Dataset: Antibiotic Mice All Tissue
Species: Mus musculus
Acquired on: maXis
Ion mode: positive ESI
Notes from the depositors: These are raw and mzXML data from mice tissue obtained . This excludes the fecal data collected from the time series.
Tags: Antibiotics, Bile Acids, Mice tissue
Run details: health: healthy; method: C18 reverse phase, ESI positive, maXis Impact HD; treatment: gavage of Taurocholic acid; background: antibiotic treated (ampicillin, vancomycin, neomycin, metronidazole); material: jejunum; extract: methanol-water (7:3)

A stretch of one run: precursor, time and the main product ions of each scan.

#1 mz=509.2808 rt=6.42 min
<20%	81.071	95.085	337.329	98.987	124.998	337.289	185.054	338.220	147.089	110.069	337.191	108.009	123.130	99.085	109.102	140.024	181.113	338.283	77.038	121.102	170.114	216.221	133.082	172.946	213.998	120.091
>20%	184.064	337.236

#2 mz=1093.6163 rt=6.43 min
<20%	520.235	616.325	104.106	184.075	522.338	542.279	544.327	568.341	543.337	742.414	617.358	590.312	598.327	522.277	313.237	148.118	337.276	483.233	987.266	105.113	1091.602	390.158
>20%	520.333	521.338	542.320

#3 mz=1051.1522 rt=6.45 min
<20%	522.346	1041.656	104.109	1039.564	1040.585	545.289	569.336	521.265	545.253	184.073	623.436	543.402	546.337
>20%	520.336	542.319	544.337	521.341	543.319	1039.658	545.343	1040.677

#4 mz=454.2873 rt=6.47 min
<20%	314.277	257.243	282.272	239.229	95.089	283.270	97.098	109.090	315.275
>20%	313.268

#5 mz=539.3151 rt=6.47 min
<20%	184.074	146.963	337.296	484.241	86.083	484.175	537.318	471.144	483.102	502.388	184.033	502.241	502.317	484.304	240.106	473.227	521.396	146.992	503.293	313.288
>20%	483.254	104.096

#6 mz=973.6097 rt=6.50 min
<20%	319.305	184.081	478.286	104.108	522.355	520.218	337.275	313.280	300.293	466.284	446.322	464.321	484.233	313.317	460.285
>20%	520.339	318.299	521.343

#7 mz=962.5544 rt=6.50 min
<20%	454.217	455.259	455.309	315.290
>20%	313.276	454.304	314.277

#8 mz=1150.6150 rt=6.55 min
<20%	508.265	558.319	644.387	643.293	520.344	624.380	624.339	496.357	340.283	337.275	643.238	185.081	521.366	607.304	521.339	520.290	224.122	518.313	1105.397	120.059	530.255
>20%	642.366	508.341	642.290	643.379	509.336	606.374	606.346

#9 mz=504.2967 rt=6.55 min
<20%	104.107	184.025	125.002	104.076	86.094	258.111	228.975	91.058	171.073	337.297	337.244	173.122	194.940	143.086	187.121	93.063	172.941	203.166	98.983	124.960	147.072	146.980
>20%	184.073

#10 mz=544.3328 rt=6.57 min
<20%	104.104	86.094	124.999	185.053	185.081	172.932	183.970	483.185	146.956
>20%	184.070	184.032

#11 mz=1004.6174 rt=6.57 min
<20%	508.318	518.319	185.068	520.295	454.299	509.326	104.111	506.334	498.358	508.229	198.067
>20%	184.070	496.338	497.339	508.348

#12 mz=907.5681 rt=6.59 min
<20%	314.269	437.274	393.230	456.289
>20%	454.280	313.266	436.271	455.284

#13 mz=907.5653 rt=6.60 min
<20%	314.255	393.215	437.262	456.296	216.047	282.261
>20%	454.273	313.255	436.259	455.277

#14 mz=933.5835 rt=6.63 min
<20%	313.270	455.281	314.272	436.255	454.207	436.297	313.226	216.060	437.277	476.251	481.285	341.297	476.298	478.307	455.207
>20%	339.279	454.278	480.289	340.278

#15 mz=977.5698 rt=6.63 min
<20%	455.297	184.050	497.352	521.337	496.256	313.215	524.308	314.273	525.304	520.272	498.344	436.215	506.282	340.287	476.274	393.230	456.313	282.280	437.283	497.270	522.332
>20%	454.292	184.073	496.337	313.265	436.287	520.333	339.286

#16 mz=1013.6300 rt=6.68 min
<20%	520.323	497.320	459.224	521.325	519.252	105.105	510.338
>20%	518.301	104.104	519.303	496.321

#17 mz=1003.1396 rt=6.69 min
<20%	991.589	991.525	519.330	184.065	993.693	497.287	992.522	993.574	104.107	993.617	104.093	519.248	498.319	599.414
>20%	496.329	991.663	518.313	497.335	992.664	496.272

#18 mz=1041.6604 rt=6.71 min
<20%	498.330	548.315	544.330	518.306	546.223	478.300	548.366	317.174	488.241	431.204	242.137	801.406	546.185	559.259	521.320	522.361	650.450	175.112	510.336	528.319	760.391
>20%	546.337	496.325	184.065	1041.674	497.336	547.347	104.102

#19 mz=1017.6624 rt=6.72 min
<20%	104.104	518.306	498.327	524.343	520.327	185.072	478.314
>20%	496.325	522.339	184.067	1017.658	497.328	523.342

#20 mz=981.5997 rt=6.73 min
<20%	184.067	502.275	104.104	499.336	480.300	478.316
>20%	496.325	497.330	498.333

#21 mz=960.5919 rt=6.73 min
<20%	462.284	340.282	482.302	463.284	419.246
>20%	480.294	339.278	481.298

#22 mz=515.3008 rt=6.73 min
<20%	313.260	146.978	263.232	245.217	184.065	478.325	460.254	109.099	123.106	273.972	86.096	337.258
>20%	459.234	104.103

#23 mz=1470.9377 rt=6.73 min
<20%	481.301	959.590	960.572	498.334	975.605	1019.680	184.067	1018.658	1017.651	992.648	497.265	524.348	1004.612	522.231	498.273	991.510	976.600	961.604	496.185	986.545	997.585
>20%	496.323	522.338	480.291	497.327	991.626	523.348

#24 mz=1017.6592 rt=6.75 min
<20%	104.104	498.327	185.071	524.339	478.312	520.316
>20%	522.339	496.324	184.067	1017.659	497.324	523.343

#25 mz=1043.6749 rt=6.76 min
<20%	1043.678	488.243	524.343	480.295	185.068	242.142	544.332	559.282	520.327	537.365	496.333	504.323
>20%	522.341	184.067	523.340

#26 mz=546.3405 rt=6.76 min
<20%	104.104	185.072	124.997	86.094	485.255	121.097	109.099
>20%	184.069	146.979	339.280

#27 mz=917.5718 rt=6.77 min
<20%	439.268	462.214	266.276	439.302	480.137	420.274	419.238	480.172	339.164	463.279	216.065	463.222	482.267	482.340	419.179	463.335	308.285	437.325	308.309	284.247
>20%	480.290	339.276	480.231	438.285	438.233	340.281	481.293	462.262

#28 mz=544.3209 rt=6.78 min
<20%	104.101	185.067	339.255	485.224	340.247	486.233	483.243	485.268	121.099	485.190	340.295	339.199	483.215	457.189	178.101	137.120	149.137	86.094	258.135	520.229	265.226	541.312	125.013	160.050	164.961
>20%	184.070	146.981	339.307

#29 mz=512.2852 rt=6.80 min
<20%	155.006	173.019	98.981	172.994	339.271	253.233	329.281	109.089	271.241	106.051	341.272	95.083	254.239	137.127
>20%	327.276	328.281	184.069	340.274

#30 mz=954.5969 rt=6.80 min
<20%	263.235	439.259	198.048	523.353	284.266	104.108	496.332	420.295	497.331	154.995	327.287	421.261	266.272	339.283	544.352	523.283	245.222	328.252	518.316	468.288	504.310	337.241	395.237
>20%	438.292	522.354	437.342	439.298	184.075

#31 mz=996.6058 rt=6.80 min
<20%	462.291	496.323	522.272	313.268	340.275	184.072	497.306	328.287	313.230	104.100	449.243	497.345	494.270	498.329	512.299	539.299	462.220	544.306	523.327	482.308	335.252	173.020	106.051
>20%	480.290	522.345	339.277	481.301	327.277

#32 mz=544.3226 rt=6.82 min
<20%	339.272	340.277	487.242	86.092
>20%	485.240	184.064	104.102	146.975	486.243

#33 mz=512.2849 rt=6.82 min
<20%	155.007	185.067	173.023	328.279	340.250	154.984	109.099	98.981	186.062	328.212	328.244	104.103	141.163	83.084	95.064	339.268	186.043	148.108	172.987	156.012	169.158	235.996	235.162	341.264	481.193	495.370
>20%	184.069	327.278

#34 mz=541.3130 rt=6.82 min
<20%	486.246	504.321	146.968	339.281	184.067	505.319
>20%	485.241	104.101

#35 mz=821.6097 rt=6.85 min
<20%	104.101	504.319	524.336
>20%	522.333	184.065	523.334

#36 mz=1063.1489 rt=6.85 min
<20%	522.279	523.320	546.324	546.267	545.260	485.259
>20%	544.312	522.326	104.102	545.319

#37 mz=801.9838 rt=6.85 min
<20%	801.990	545.322	522.329	545.279	105.086	522.375	485.224	184.071	542.328	86.090	523.319	171.026	506.343	264.236	120.067	129.100	190.024	642.357	498.286
>20%	104.102	544.323

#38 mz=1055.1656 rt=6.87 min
<20%	1044.701	1043.647	1043.716	1045.706	524.347	104.106	468.290	523.268	1043.556	278.172	1044.595	544.183	518.299	229.132	433.192	257.113	339.287	524.269	544.225
>20%	522.345	544.321	523.340	522.290	545.332

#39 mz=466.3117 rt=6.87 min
<20%	98.982	292.291	155.005	95.083	172.984	253.242	123.106	84.084	111.110	289.265
>20%	327.281	296.289	328.282

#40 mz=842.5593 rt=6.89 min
<20%	486.250	546.348	546.316	105.105	542.305
>20%	544.325	104.103	485.249	545.331

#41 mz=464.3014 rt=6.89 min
<20%	155.006	98.977	296.274	311.302	123.116	446.283	136.925	173.009	84.076	461.323	175.120
>20%	292.289	327.274	293.295	310.300

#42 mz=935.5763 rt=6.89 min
<20%	328.280	451.282	464.299	216.057	470.297	407.238
>20%	468.292	327.279	469.293	450.286

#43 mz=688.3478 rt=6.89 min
<20%	215.068	342.300	184.056	168.060	120.039	604.301	122.055	150.047	167.048	104.104	142.042	197.051	134.060	170.061	152.062	634.306	126.051	233.077	250.086	421.277	136.040	123.031	155.010
>20%	214.063	166.045	341.292	196.054	232.069

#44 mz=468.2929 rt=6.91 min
<20%	98.983	95.083	293.293	109.098	155.005	297.289	123.114	253.245	216.052	311.304	271.255
>20%	327.278	296.284	328.282

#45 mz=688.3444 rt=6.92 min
<20%	342.300	167.047	215.068	120.040	604.304	184.050	186.072	150.048	250.085	168.054	154.044	178.047	122.056	214.001	197.056	185.057	97.027	232.002	338.061	234.088
>20%	214.064	166.046	341.296	196.055	232.075

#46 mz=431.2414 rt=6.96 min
<20%	184.069	109.101	95.083	319.183	111.077	337.192	91.051	339.214	228.946	124.996	93.059	196.114
>20%	112.996	169.021

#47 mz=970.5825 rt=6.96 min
<20%	341.293	184.068	104.103	524.343	520.318
>20%	522.338	523.342

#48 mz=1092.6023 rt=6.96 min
<20%	626.344	627.350	609.340	341.295	646.361	561.314	590.329
>20%	644.355	608.337	645.359	560.315

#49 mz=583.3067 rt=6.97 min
<20%	156.008	317.054	184.070	529.220	141.136	310.201	267.271	186.076	97.099	382.711	477.245	177.053	175.085	164.985	129.090	170.004	521.839	173.056
>20%	155.005	341.297	98.981

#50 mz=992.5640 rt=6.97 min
<20%	341.296	546.327	548.273	184.060	485.245	548.350	542.302	496.327	548.316	342.298	544.204	549.351	608.345	542.265	206.100
>20%	544.321	545.326	104.105

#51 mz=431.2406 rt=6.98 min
<20%	114.000	95.080	109.097	107.076	184.065	79.054	298.148	124.995	311.281	163.124	244.132	91.046	94.985	137.130	165.071
>20%	112.996	169.019
